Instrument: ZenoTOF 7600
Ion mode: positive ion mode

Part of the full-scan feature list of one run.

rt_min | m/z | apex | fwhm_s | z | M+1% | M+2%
6.18 | 994.858 | 2.0e2 | 1 | - | - | -
6.18 | 828.996 | 1.8e2 | 1 | - | - | -
6.19 | 1491.790 | 1.9e2 | 1 | - | - | -
6.19 | 877.996 | 1.7e2 | 1 | - | - | -
6.19 | 741.198 | 2.3e2 | 1 | - | - | -
6.19 | 877.878 | 2.5e2 | 1 | - | - | -
6.19 | 1491.587 | 2.1e2 | 2 | - | - | -
6.19 | 994.858 | 2.4e2 | 1 | - | - | -
6.19 | 838.168 | 1.9e2 | 1 | - | - | -
6.20 | 1243.235 | 2.0e2 | 0 | - | - | -
6.20 | 1656.537 | 1.8e2 | 2 | - | - | -
6.20 | 829.219 | 3.1e2 | 1 | - | - | -
6.21 | 1491.490 | 2.1e2 | 1 | - | - | -
6.21 | 877.701 | 2.4e2 | 1 | - | - | -
6.21 | 1657.651 | 1.8e2 | 1 | - | - | -
6.21 | 1491.788 | 2.1e2 | 1 | - | - | -
6.21 | 942.811 | 1.8e2 | 1 | - | - | -
6.21 | 1490.884 | 1.7e2 | 1 | - | - | -
6.22 | 1147.838 | 2.0e2 | 1 | - | - | -
6.22 | 785.576 | 1.8e2 | 1 | - | - | -
6.22 | 877.878 | 2.4e2 | 1 | - | - | -
6.23 | 1491.690 | 2.5e2 | 1 | - | - | -
6.23 | 1656.761 | 3.0e2 | 1 | - | - | -
6.23 | 1355.441 | 1.8e2 | 1 | - | - | -
6.23 | 838.221 | 1.7e2 | 1 | - | - | -
6.24 | 932.683 | 2.2e2 | 1 | - | - | -
6.24 | 1065.851 | 2.1e2 | 1 | - | - | -
6.25 | 829.105 | 2.2e2 | 1 | - | - | -
6.25 | 1147.375 | 1.9e2 | 1 | - | - | -
6.25 | 1356.171 | 1.7e2 | 1 | - | - | -
6.26 | 1491.288 | 2.7e2 | 1 | - | - | -
6.26 | 801.165 | 1.7e2 | 1 | - | - | -
6.26 | 1491.386 | 2.1e2 | 2 | 2 | 93 | -
6.26 | 794.106 | 2.0e2 | 1 | - | - | -
6.26 | 601.248 | 3.6e2 | 6 | - | - | -
6.26 | 877.935 | 2.4e2 | 2 | - | - | -
6.26 | 505.335 | 2.1e2 | 4 | 1 | 37 | -
6.27 | 877.819 | 2.9e2 | 1 | - | - | -
6.27 | 579.266 | 2.6e2 | 4 | 1 | 40 | -
6.27 | 942.686 | 1.8e2 | 1 | - | - | -
6.27 | 505.105 | 1.7e2 | 3 | - | - | -
6.27 | 1490.989 | 1.7e2 | 1 | - | - | -
6.27 | 1147.530 | 1.7e2 | 1 | - | - | -
6.27 | 878.117 | 1.8e2 | 1 | - | - | -
6.27 | 1491.487 | 2.3e2 | 2 | - | - | -
6.28 | 1656.319 | 2.0e2 | 1 | - | - | -
6.28 | 1507.691 | 2.2e2 | 1 | - | - | -
6.28 | 942.876 | 2.0e2 | 1 | - | - | -
6.28 | 829.275 | 2.1e2 | 1 | - | - | -
6.29 | 1491.590 | 2.0e2 | 1 | - | - | -
6.29 | 877.879 | 1.8e2 | 1 | - | - | -
6.30 | 503.108 | 4.2e2 | 3 | - | - | -
6.30 | 505.101 | 1.7e2 | 3 | - | - | -
6.30 | 829.163 | 3.4e2 | 1 | - | - | -
6.30 | 1657.321 | 2.3e2 | 3 | - | - | -
6.30 | 1656.873 | 1.7e2 | 1 | - | - | -
6.31 | 741.196 | 2.0e2 | 1 | - | - | -
6.31 | 1491.786 | 2.2e2 | 1 | - | - | -
6.31 | 877.763 | 2.2e2 | 1 | - | - | -
6.32 | 829.161 | 2.4e2 | 1 | - | - | -
6.32 | 1491.183 | 1.9e2 | 1 | - | - | -
6.33 | 877.819 | 2.6e2 | 1 | - | - | -
6.33 | 1147.145 | 2.0e2 | 0 | - | - | -
6.34 | 1491.384 | 1.8e2 | 1 | - | - | -
6.35 | 1491.691 | 2.2e2 | 1 | - | - | -
6.35 | 1657.095 | 1.7e2 | 3 | - | - | -
6.35 | 1507.391 | 1.7e2 | 1 | - | - | -
6.36 | 829.166 | 2.2e2 | 1 | - | - | -
6.36 | 515.219 | 2.0e2 | 3 | - | - | -
6.36 | 1657.320 | 2.0e2 | 1 | - | - | -
6.36 | 877.760 | 1.9e2 | 1 | - | - | -
6.37 | 741.196 | 1.8e2 | 2 | - | - | -
6.37 | 877.879 | 2.3e2 | 1 | - | - | -
6.38 | 877.937 | 1.7e2 | 2 | - | - | -
6.38 | 994.726 | 2.4e2 | 1 | - | - | -
6.38 | 1507.493 | 1.9e2 | 1 | - | - | -
6.38 | 1491.488 | 1.7e2 | 1 | - | - | -
6.38 | 505.102 | 1.7e2 | 7 | - | - | -
6.39 | 785.631 | 2.0e2 | 1 | - | - | -
6.39 | 785.579 | 1.9e2 | 1 | - | - | -
6.40 | 1657.206 | 2.0e2 | 3 | - | - | -
6.41 | 994.662 | 2.5e2 | 1 | - | - | -
6.41 | 829.217 | 1.8e2 | 1 | - | - | -
6.42 | 1254.278 | 2.7e2 | 4 | - | - | -
6.43 | 941.212 | 4.4e2 | 4 | - | - | -
6.43 | 941.712 | 2.4e2 | 2 | - | - | -
6.43 | 1355.627 | 3.1e2 | 1 | - | - | -
6.43 | 1254.613 | 2.9e2 | 4 | 3 | 114 | -
6.43 | 940.710 | 1.9e2 | 2 | - | - | -
6.43 | 829.102 | 2.1e2 | 1 | - | - | -
6.44 | 940.961 | 4.1e2 | 4 | 1 | 29 | -
6.44 | 1491.487 | 1.8e2 | 2 | - | - | -
6.44 | 878.114 | 2.4e2 | 1 | - | - | -
6.45 | 941.463 | 4.0e2 | 3 | - | - | -
6.48 | 668.178 | 1.8e2 | 3 | - | - | -
6.49 | 801.164 | 1.8e2 | 1 | 1 | 54 | -
6.49 | 1657.319 | 1.7e2 | 1 | - | - | -
6.50 | 829.107 | 2.5e2 | 1 | - | - | -
6.50 | 829.163 | 2.3e2 | 1 | - | - | -
6.50 | 1491.286 | 2.2e2 | 1 | - | - | -
